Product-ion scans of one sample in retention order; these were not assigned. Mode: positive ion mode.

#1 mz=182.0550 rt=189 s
46.066[6.97],54.986[11.61],55.988[4.64],58.955[4.64],71.954[9.29],82.999[13.72],86.066[4.64],98.978[100.00],99.981[69.04],111.007[6.97],119.038[4.64],126.080[4.64],137.049[36.18],141.045[4.64]

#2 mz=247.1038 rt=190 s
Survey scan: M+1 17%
44.051[15.55],57.028[15.55],98.980[31.10],112.047[15.55],118.072[15.55],136.062[100.00],144.082[15.55],146.069[31.10],148.065[46.66],159.059[15.55],173.897[13.33],175.860[13.33],176.097[15.55],177.822[13.33],178.946[13.33],180.163[15.55],181.149[13.33],184.893[13.33],186.904[13.33],187.081[13.33],187.820[13.33],188.074[15.55],188.869[13.33],201.092[15.55],202.063[15.55],212.024[15.55],229.066[15.55],230.080[31.10]

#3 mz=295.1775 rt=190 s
46.067[11.77],86.099[100.00],91.061[11.77],96.945[11.77],98.979[11.77],101.884[11.77],119.056[11.77],136.079[47.07],149.027[11.77],165.065[23.54],168.869[23.54],193.136[11.77],193.870[10.08],194.187[10.08],195.163[10.08],196.869[10.08],197.029[10.08],198.012[10.08],198.183[10.08],199.240[10.08],199.769[10.08],200.086[10.08],201.056[11.77],233.933[11.77],238.898[11.77],246.023[11.77],250.036[11.77],290.083[11.77]

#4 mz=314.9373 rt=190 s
84.934[9.39],86.098[9.39],98.979[51.03],106.050[9.39],126.060[9.39],136.080[18.79],136.993[9.39],148.888[9.39],152.076[9.39],167.901[9.39],187.099[9.39],204.940[9.39],210.076[9.39],210.186[9.39],211.208[8.06],212.038[9.39],212.821[9.39],219.278[9.39],232.932[100.00],239.244[9.39],254.915[9.39],256.972[55.91],257.874[9.39],258.812[9.39],262.176[9.39],281.096[9.39],289.858[9.39],294.359[9.39]

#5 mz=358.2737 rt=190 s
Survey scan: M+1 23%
57.036[4.17],59.039[4.17],60.082[12.51],71.956[4.17],81.077[8.34],85.030[95.85],91.053[4.17],95.089[12.51],97.972[4.17],98.978[16.69],103.040[8.34],109.101[4.17],111.121[8.34],119.090[4.17],137.143[4.17],144.112[4.17],145.055[12.51],146.872[4.17],155.142[4.17],161.129[4.17],176.080[4.17],179.148[4.17],196.946[4.17],198.961[8.34],214.960[8.34],256.977[100.00],341.097[8.34],358.276[24.73]

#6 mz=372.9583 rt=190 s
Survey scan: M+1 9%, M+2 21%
49.958[25.00],62.962[25.00],123.063[50.00],130.852[25.00],136.074[25.00],137.067[50.00],152.963[25.00],171.968[25.00],189.051[25.00],214.958[75.00],241.113[21.42],242.091[21.42],242.881[21.42],243.102[21.42],244.234[21.42],244.936[21.42],246.793[21.42],256.977[100.00],270.915[25.00],272.933[25.00],278.961[25.00],290.059[25.00],294.989[50.00],304.179[25.00],312.940[50.00],313.903[25.00],358.276[50.00],366.860[25.00]

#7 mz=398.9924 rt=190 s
71.087[20.00],78.915[20.00],85.078[20.00],147.034[20.00],180.990[20.00],195.987[20.00],209.098[20.00],248.882[20.00],250.979[20.00],256.979[100.00],266.983[17.14],267.249[17.14],268.220[17.14],269.203[17.14],270.256[17.14],272.212[17.14],274.992[20.00],277.915[17.14],282.959[20.00],296.938[20.00],312.905[20.00],316.990[20.00],319.141[20.00],323.974[20.00],336.924[20.00],338.970[20.00],340.926[39.99],354.228[20.00]

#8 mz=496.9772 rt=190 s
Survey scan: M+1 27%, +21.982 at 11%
48.044[25.00],62.023[25.00],62.994[25.00],92.010[25.00],104.108[25.00],220.005[25.00],222.885[25.00],230.225[25.00],236.128[25.00],256.979[100.00],268.784[25.00],280.778[25.00],306.994[25.00],323.383[25.00],329.857[25.00],338.983[75.00],345.271[25.00],356.299[25.00],358.728[25.00],359.999[25.00],370.430[25.00],376.906[25.00],377.084[25.00],392.229[25.00],414.955[25.00],416.746[25.00],423.851[25.00],432.996[25.00]

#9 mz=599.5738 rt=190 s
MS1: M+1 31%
41.058[16.47],61.905[8.23],104.055[8.23],164.174[8.23],166.993[8.23],167.873[8.23],211.196[8.23],221.153[8.23],276.245[8.23],279.692[8.23],297.871[8.23],305.700[8.23],323.909[8.23],337.672[8.23],339.252[8.23],346.698[8.23],352.429[8.23],355.345[8.23],370.376[8.23],379.804[8.23],381.337[8.23],397.297[8.23],425.122[8.23],425.351[8.23],429.925[16.47],436.838[8.23],437.876[8.23],599.571[100.00]

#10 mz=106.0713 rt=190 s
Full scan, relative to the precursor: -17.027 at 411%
41.039[8.94],49.015[8.94],61.012[100.00],89.042[11.93]

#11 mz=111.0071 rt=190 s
54.035[6.71],55.042[5.04],56.055[5.04],76.054[3.36],81.045[41.87],82.054[100.00],83.062[25.66]

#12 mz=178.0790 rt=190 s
51.021[33.33],53.987[28.56],55.042[28.56],56.017[28.56],56.890[28.56],57.903[28.56],58.084[28.56],59.045[28.56],62.900[33.33],81.048[66.65],82.057[100.00],87.047[33.33],93.043[33.33],120.055[66.65],130.064[33.33],132.035[33.33],133.043[28.56],134.052[33.33],135.059[28.56],136.072[33.33],136.890[28.56],138.910[28.56],140.866[28.56],143.820[28.56],148.063[66.65],149.074[33.33],163.063[33.33],178.077[33.33]

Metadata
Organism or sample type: Homo sapiens
MS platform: ABI Sciex 6600 TripleTOF
Preparation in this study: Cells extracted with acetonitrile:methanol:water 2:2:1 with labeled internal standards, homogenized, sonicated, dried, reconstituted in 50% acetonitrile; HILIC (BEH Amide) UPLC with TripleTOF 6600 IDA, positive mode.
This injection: genotype: YEATS6 knockdown; strain: MCF-7; material: breast cancer cells; sample source: MCF-7 cell; chromatography: Reversed phase; ACQUITY UPLC BEH Amide (100 x 2.1mm,1.7um)
Data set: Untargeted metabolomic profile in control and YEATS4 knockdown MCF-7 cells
